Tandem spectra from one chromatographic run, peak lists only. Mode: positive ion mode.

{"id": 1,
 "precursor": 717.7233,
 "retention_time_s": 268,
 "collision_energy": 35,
 "mz": [89.0604,133.0871,162.9603,218.1403,400.4126,417.4143,421.3471,503.6112,508.1463,560.3492,598.5041,612.0043],
 "i": [100,72,23,23,25,27,27,29,27,25,28,31]}

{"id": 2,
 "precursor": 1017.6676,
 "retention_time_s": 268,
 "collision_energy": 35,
 "mz": [133.0514,183.8403,225.0025,304.0209,357.7859,436.3940,582.2957],
 "i": [56,62,71,85,84,71,100]}

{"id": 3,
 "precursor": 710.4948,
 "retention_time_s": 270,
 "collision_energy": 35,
 "mz": [86.0969,89.0604,133.0867,190.8805,195.0040,273.1537,316.1450,335.0953,377.7407,421.3879,483.4299,521.4617,627.2295],
 "i": [65,100,55,39,32,28,31,44,29,32,31,49,39]}

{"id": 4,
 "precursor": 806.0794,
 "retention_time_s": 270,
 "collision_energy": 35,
 "mz": [89.0597,119.9794,133.0862,134.8203,142.8426,181.0252,211.9039,214.9012,230.8259,286.8068,355.2269,560.5545],
 "i": [55,41,100,40,48,55,48,48,51,48,56,61]}

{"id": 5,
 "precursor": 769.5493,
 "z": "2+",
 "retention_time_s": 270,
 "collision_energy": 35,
 "mz": [133.0861,134.0897,140.7739,172.6856,173.4576,173.4668,175.7766,177.1120,200.2313,206.3048,211.2554,221.1385,243.1508,263.4066,294.8928,341.3423,385.3692,534.8820,769.5514,874.8614,916.5717,1136.7059],
 "i": [69,6,8,7,100,16,7,21,9,8,8,17,8,9,9,14,12,11,12,9,10,10]}

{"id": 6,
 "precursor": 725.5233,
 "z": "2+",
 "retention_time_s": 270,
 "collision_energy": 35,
 "mz": [130.3088,133.0860,133.8586,143.8840,147.0453,165.2999,173.4541,173.4631,177.1126,196.4706,199.1257,238.7066,239.7812,239.9838,277.5038,332.4863,369.3487,463.5647,519.4534,561.4630,562.6478,570.6533,639.5319,771.5384,1123.4054,1248.8511,1416.3130,1436.0347],
 "i": [9,100,10,10,10,12,21,94,51,14,17,11,12,15,12,13,17,14,16,19,15,15,27,13,15,15,15,14]}

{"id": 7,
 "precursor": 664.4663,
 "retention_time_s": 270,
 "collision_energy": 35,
 "mz": [80.9163,82.0836,87.0442,89.0598,91.0385,133.0858,147.0812,227.2018,233.1903,277.2168,328.0799,330.8145,398.3647,439.2060,440.2073,495.2652,496.2685,505.9579,537.6964,552.3327,608.3945,647.4346,664.4681],
 "i": [7,7,11,23,7,16,8,7,11,25,8,7,7,11,8,9,8,7,7,8,12,18,100]}

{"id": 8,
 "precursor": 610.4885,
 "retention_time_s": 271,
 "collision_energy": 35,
 "mz": [95.0857,252.2693,265.7496,295.2269,311.2944,321.9205,325.0352,342.1266,384.8373,407.1684,420.3850,432.4522,434.4016,546.4896,610.4869],
 "i": [13,36,12,31,25,12,14,12,13,13,88,14,48,99,100]}

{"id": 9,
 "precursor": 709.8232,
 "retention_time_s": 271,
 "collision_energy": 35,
 "mz": [87.0446,89.0603,107.1088,124.0812,133.0873,140.1410,175.1587,362.9668,496.2701,580.2321,664.4600],
 "i": [80,100,41,47,51,49,46,49,87,47,55]}

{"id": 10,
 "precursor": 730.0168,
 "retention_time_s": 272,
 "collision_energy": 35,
 "mz": [83.8930,89.0604,133.0869,177.1132,212.0482,216.1144,268.7912,325.9448,352.8488,374.1957,392.7397,512.9421,659.4416,712.5670],
 "i": [35,100,79,46,41,38,36,39,36,36,47,40,41,43]}

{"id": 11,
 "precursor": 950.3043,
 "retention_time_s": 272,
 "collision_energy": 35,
 "mz": [124.9001,141.9669,194.1323,243.1070,272.7081,310.1752,452.0216,689.7256,820.4356],
 "i": [63,76,84,84,83,79,89,95,100]}

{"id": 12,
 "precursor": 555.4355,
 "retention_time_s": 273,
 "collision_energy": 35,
 "mz": [89.0598,133.0859,145.8379],
 "i": [100,69,31]}

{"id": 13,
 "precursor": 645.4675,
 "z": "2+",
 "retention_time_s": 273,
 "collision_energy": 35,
 "mz": [129.1382,133.1313,147.3195,147.3277,147.3377,147.3473,147.3573,147.3672,147.3773,147.4127,156.6176,173.4572,177.4751,184.2030,262.2528,268.2292,369.3004,398.8544,488.4480,506.4584,647.4583,647.6100,800.3796,811.5451,855.4644,1040.9849,1263.7424,1269.3354],
 "i": [8,9,13,9,16,16,44,17,19,15,9,74,11,12,32,13,13,16,59,100,44,21,14,13,15,13,14,15]}

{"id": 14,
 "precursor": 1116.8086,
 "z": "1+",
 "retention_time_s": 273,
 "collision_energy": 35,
 "mz": [110.0234,124.9106,138.9483,158.9027,197.9967,278.0385,300.0484,629.3674,630.3691,647.3780,648.3831,664.8307,777.6688,835.6773],
 "i": [22,31,28,42,31,38,43,97,100,65,88,50,42,41]}

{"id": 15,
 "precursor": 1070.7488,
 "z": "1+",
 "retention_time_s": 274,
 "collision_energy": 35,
 "mz": [119.0824,121.0406,169.8992,173.1288,257.9373,263.2369,297.8203,302.1872,395.0636,424.3799,442.3876,493.4011,606.4847,629.3668,647.3784,716.3038,795.9396,916.1018],
 "i": [10,10,13,16,15,14,16,20,15,16,15,19,25,100,81,17,16,17]}

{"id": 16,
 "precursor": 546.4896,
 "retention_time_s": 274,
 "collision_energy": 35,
 "mz": [81.9459,91.9798,129.9649,153.9019,194.1904,241.8419,430.4039,489.1133,510.4695,528.4802,546.4922],
 "i": [5,5,5,6,6,6,9,6,21,33,100]}

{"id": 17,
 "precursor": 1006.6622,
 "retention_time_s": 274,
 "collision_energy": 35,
 "mz": [109.9695,120.0808,127.0426,289.7416,292.7177,350.9671,352.0391,355.8996,411.4951,419.4715,463.4998,494.2784,578.2992,597.3059],
 "i": [37,59,49,61,78,70,60,62,66,63,63,72,74,100]}

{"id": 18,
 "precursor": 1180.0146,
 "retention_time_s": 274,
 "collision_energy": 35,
 "mz": [193.9538,205.2370,217.9715,230.9832,406.0111,423.9220,499.5627,923.6395],
 "i": [66,67,58,62,69,74,92,100]}

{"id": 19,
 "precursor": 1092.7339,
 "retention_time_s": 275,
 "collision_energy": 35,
 "mz": [141.0719,155.0953,238.1035,242.8991,291.0699,517.1799,520.9762,600.4719,738.6224,846.5941,933.7980,945.6647,1092.7294],
 "i": [3,4,4,4,4,6,5,7,5,6,5,13,100]}

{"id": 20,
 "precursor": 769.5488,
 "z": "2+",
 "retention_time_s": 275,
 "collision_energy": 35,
 "mz": [133.0861,134.1796,134.4166,155.7865,158.5511,158.7657,163.4634,173.4603,177.1124,199.1257,221.1394,226.6109,341.3418,353.2190,372.1873,385.3701,408.0342,613.2285,715.6230,769.5481,861.8127,987.5896,1049.6597,1085.5876,1212.8872,1213.8911,1344.9637,1439.1317],
 "i": [61,6,6,7,6,6,7,100,22,12,17,7,10,7,8,9,7,8,9,14,9,10,9,8,8,8,9,9]}

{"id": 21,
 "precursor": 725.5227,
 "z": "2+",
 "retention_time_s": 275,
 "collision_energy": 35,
 "mz": [130.6188,132.5823,133.0860,134.0891,135.3596,173.4594,173.4845,177.1122,178.9258,183.0253,283.1764,387.0402,402.8455,971.2993],
 "i": [5,6,39,7,6,100,6,14,7,6,8,9,7,8]}

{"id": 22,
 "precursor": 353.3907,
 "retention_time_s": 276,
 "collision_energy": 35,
 "mz": [75.0310,203.0887,237.9414,340.1690,347.0358,350.4097,350.7447,353.3902],
 "i": [1,1,1,2,1,1,1,100]}

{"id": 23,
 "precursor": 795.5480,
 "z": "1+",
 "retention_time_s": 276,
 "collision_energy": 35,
 "mz": [101.0581,110.1145,112.8645,119.9135,145.0069,151.1805,158.1042,180.7946,191.2278,313.7295,344.3420,352.1298,361.8087,458.8628,614.4312,770.5557,795.5442],
 "i": [7,7,8,9,9,9,10,12,12,11,12,13,12,13,13,16,100]}

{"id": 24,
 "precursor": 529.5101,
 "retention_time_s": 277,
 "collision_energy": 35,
 "mz": [71.0855,74.8769,89.0599,103.9150,105.1274,122.9120,133.0863,169.1749,193.8353,291.2807,529.5120],
 "i": [4,3,6,3,3,3,8,3,3,6,100]}

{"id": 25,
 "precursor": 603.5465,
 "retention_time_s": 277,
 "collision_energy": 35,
 "mz": [89.0597,244.2054,276.9122,335.2699,529.7462,543.4894,569.3909,577.6652,603.5489],
 "i": [56,27,24,75,25,33,28,25,100]}

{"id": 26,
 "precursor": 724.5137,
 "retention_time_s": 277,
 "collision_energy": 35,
 "mz": [89.0603,111.1366,117.9395,309.2892,535.4771,634.2612],
 "i": [32,15,17,19,100,18]}

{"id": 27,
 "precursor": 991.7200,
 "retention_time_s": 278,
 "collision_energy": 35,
 "mz": [107.9747,112.0758,201.2088,207.2155,258.7923,266.9133,301.3531,317.0438,374.0959,386.2532,458.8685,540.3146,558.3265,641.3834,991.7117],
 "i": [11,11,14,18,18,15,15,16,20,17,19,48,100,16,29]}

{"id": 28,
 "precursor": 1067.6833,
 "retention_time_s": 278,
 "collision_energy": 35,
 "mz": [144.0841,145.1248,148.9063,251.8190,258.9471,354.7661,473.5585,518.3358,543.5927,587.9520,596.3087,935.6716,1067.6790],
 "i": [14,14,13,17,16,22,19,21,20,19,36,20,100]}

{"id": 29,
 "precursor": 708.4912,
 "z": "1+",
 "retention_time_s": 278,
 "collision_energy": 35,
 "mz": [89.0604,133.0869,155.1315,227.2024,249.8171,277.2177,383.1435,439.2061,470.9460,495.2713,551.3346,607.3954,663.4608,708.5007],
 "i": [12,29,9,18,9,13,19,21,9,37,25,16,48,100]}

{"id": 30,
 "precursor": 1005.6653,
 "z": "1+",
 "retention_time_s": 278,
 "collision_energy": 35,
 "mz": [106.9178,120.0809,173.8253,407.0471,452.2023,562.8419,578.2997,596.3091,628.7225],
 "i": [16,42,23,27,22,25,44,100,23]}

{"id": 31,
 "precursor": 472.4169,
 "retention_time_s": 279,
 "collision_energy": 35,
 "mz": [83.0180,188.0898,314.8468,454.4069,472.4171],
 "i": [3,3,3,5,100]}

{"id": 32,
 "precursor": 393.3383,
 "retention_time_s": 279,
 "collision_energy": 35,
 "mz": [75.9592,95.9021,111.9401,113.0460,126.0552,127.0393,213.8733,326.7597],
 "i": [30,29,30,32,62,100,31,33]}

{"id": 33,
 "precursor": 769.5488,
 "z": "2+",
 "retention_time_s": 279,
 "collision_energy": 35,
 "mz": [133.0861,138.2140,151.5294,165.1908,173.4556,173.4652,174.1540,176.0261,177.1124,202.4218,212.3035,221.1388,221.7831,234.1615,258.7902,263.5106,265.1652,303.3679,307.6790,372.0853,385.3703,401.8260,402.2430,468.3519,575.7050,604.3133,613.6031,631.9930],
 "i": [100,14,11,12,83,70,12,14,49,15,13,22,12,14,15,19,20,16,18,17,15,15,15,14,18,15,16,15]}

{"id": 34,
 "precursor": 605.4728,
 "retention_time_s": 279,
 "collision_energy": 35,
 "mz": [281.0512,289.2077,333.8780,365.2872,420.1819,483.0802],
 "i": [99,88,85,92,96,100]}

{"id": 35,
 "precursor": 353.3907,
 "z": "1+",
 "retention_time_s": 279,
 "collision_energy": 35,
 "mz": [78.8845,160.8807,164.9494,169.8045,175.8840,206.2313,353.3901],
 "i": [1,2,1,2,1,1,100]}

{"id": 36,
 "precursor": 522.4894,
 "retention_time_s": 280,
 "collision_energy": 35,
 "mz": [89.0598,107.9511,128.1432,142.1592,226.2537,300.7422,393.1656,434.4372,522.4901],
 "i": [12,7,9,16,11,7,9,22,100]}

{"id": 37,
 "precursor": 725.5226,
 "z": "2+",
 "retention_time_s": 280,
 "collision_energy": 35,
 "mz": [126.7387,128.1134,128.1195,129.9145,133.0860,144.0232,169.3875,169.8349,173.4565,173.4660,173.7748,177.1125,192.8623,193.4161,197.3180,212.7775,221.1387,284.4459,289.2632,326.4415,367.0566,557.0110,567.0070,1269.7228],
 "i": [11,11,10,10,83,14,14,13,100,51,13,42,19,12,12,14,18,14,14,16,18,19,18,18]}

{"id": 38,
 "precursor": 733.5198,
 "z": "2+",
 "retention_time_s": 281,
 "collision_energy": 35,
 "mz": [128.6426,133.0862,133.1659,134.8315,137.5936,149.3155,157.1125,162.9380,170.1764,173.4542,173.4633,177.1125,205.8160,344.4031,450.7025,549.3394,634.5071,735.4538,1320.3369],
 "i": [8,30,8,10,8,9,11,9,12,27,100,15,10,14,12,13,12,14,13]}

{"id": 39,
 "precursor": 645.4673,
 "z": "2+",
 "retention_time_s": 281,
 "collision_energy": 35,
 "mz": [126.2864,130.3193,133.0859,133.1108,133.4528,147.3279,147.3386,147.3479,147.3572,147.3665,147.3772,163.3418,168.0669,173.4610,177.1122,228.7924,289.4842,289.5063,289.8802,302.2235,368.0420,563.7410,615.7804,710.9434,726.4403,787.8096,818.1957,868.3539],
 "i": [11,10,57,10,10,14,15,20,39,18,21,10,12,100,26,11,14,11,14,13,13,15,14,14,13,15,15,13]}

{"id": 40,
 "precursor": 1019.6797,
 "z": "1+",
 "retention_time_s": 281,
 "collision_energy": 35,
 "mz": [120.0808,172.0760,189.1028,207.1129,217.0975,235.1093,265.2350,300.1346,318.1452,336.1725,389.2204,399.2061,410.4031,417.2145,465.2166,536.2869,546.2721,554.2999,564.2823,582.2936,589.6854,608.4832,619.5585,814.6120],
 "i": [15,4,4,13,3,3,3,10,15,5,12,3,5,10,4,4,4,6,38,100,3,4,4,4]}

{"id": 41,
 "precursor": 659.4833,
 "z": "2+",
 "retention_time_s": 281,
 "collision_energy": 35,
 "mz": [125.0001,133.0863,147.3229,147.3320,147.3423,147.3520,147.3624,147.3725,163.6238,173.4551,173.4644,177.1124,184.0739,236.9834,285.2551,629.6006,661.5316,661.5894,843.8306,970.2963],
 "i": [3,5,4,4,4,8,9,5,3,10,13,4,100,3,4,4,23,4,3,4]}

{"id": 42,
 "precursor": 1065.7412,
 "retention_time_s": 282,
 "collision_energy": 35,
 "mz": [120.0810,128.8327,128.9833,129.8540,136.1022,147.1842,154.0404,166.1630,232.2227,249.1905,261.2310,274.9905,285.7177,300.1342,318.1448,346.7080,389.2198,453.9104,536.2875,564.2816,565.2819,582.2923,583.2971,772.2515,899.2816,913.6809,1018.5933,1049.4934],
 "i": [24,10,11,10,13,11,10,13,13,12,14,11,12,15,16,15,23,15,20,19,27,97,100,13,13,16,15,17]}

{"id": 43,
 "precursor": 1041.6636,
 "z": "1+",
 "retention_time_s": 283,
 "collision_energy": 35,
 "mz": [110.0005,117.0509,124.9953,180.0876,196.1740,245.9001,313.1821,316.9474,352.1636,404.7997,427.3948,531.6822,604.2777,648.4714,749.5243,751.5023,795.5241,848.5825,894.5930,1041.6592],
 "i": [1,1,1,2,2,2,2,2,3,2,2,2,3,10,3,3,6,3,11,100]}

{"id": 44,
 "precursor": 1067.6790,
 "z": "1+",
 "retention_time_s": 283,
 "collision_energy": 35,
 "mz": [131.9752,203.1096,209.1410,209.9781,221.9930,350.0722,454.4356,582.2931,674.4875,821.5455,874.6071,920.6104,1049.6682,1067.6787],
 "i": [2,2,2,2,2,2,2,3,4,5,5,13,3,100]}

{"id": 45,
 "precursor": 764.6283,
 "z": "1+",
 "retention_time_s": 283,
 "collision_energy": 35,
 "mz": [86.0964,94.0499,97.0144,129.9616,162.7974,198.0358,231.1707,264.2052,461.4118,489.4083,503.2646,517.2043,592.3719,601.3666,606.4861,691.5750],
 "i": [84,15,15,20,23,29,100,32,34,48,38,30,32,32,33,41]}

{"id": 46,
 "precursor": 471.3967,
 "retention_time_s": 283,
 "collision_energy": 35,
 "mz": [80.0455,85.0192,89.0596,114.0543,133.0861,148.9951,165.0912,187.0872,191.8156,250.7521,453.3857,471.3961],
 "i": [3,3,9,3,6,3,11,8,3,3,9,100]}

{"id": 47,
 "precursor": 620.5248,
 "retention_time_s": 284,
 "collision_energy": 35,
 "mz": [89.0598,111.0069,114.9395,133.0860,165.0908,227.2011,233.1902,277.2167,357.7563,362.0566,411.0158,453.1434,475.3504,572.7841,601.6257,603.4109],
 "i": [95,26,26,100,46,42,31,92,27,26,33,26,26,26,26,70]}

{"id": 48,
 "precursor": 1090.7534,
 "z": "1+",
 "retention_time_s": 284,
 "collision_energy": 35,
 "mz": [120.0809,155.1179,173.1288,188.9864,207.1132,213.8262,235.1086,300.1344,318.1454,389.2208,417.2145,451.2541,536.2915,564.2825,582.2936,596.3102,624.5370,752.4364,762.1791,915.7928],
 "i": [13,4,4,4,16,4,5,9,16,10,9,4,6,30,100,18,4,5,4,5]}

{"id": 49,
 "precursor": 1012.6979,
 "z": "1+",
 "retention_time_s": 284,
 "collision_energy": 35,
 "mz": [99.8968,157.9588,160.0101,180.1566,239.2079,299.3683,533.6033,558.7012],
 "i": [45,93,71,71,87,100,96,91]}

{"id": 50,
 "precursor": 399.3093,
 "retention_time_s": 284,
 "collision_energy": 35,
 "mz": [129.0549,148.1240,164.9960,267.1055,399.3097],
 "i": [10,6,6,7,100]}

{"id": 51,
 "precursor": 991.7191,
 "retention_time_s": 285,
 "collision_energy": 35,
 "mz": [112.0759,126.8991,142.0511,167.2002,167.9344,200.2380,203.2527,233.8958,305.8683,317.7605,348.3447,361.3839,374.8808,457.8351,520.0897,540.3151,558.3262,564.7404,575.5035,643.9990,685.8333,690.4565,759.5981,802.3632,991.7055],
 "i": [19,14,15,14,17,20,18,20,20,20,20,18,19,21,21,35,100,20,19,20,21,25,20,31,43]}

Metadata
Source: Homo sapiens
MS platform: Obitrap ID-X Tribrid
Sample: time: 219 days post-mortem; clinical group: deceased body donor; method: reversed-phase C18, positive ESI, lipidomics; decomposition stage: Skeletonised; material: tibial bone
Dataset: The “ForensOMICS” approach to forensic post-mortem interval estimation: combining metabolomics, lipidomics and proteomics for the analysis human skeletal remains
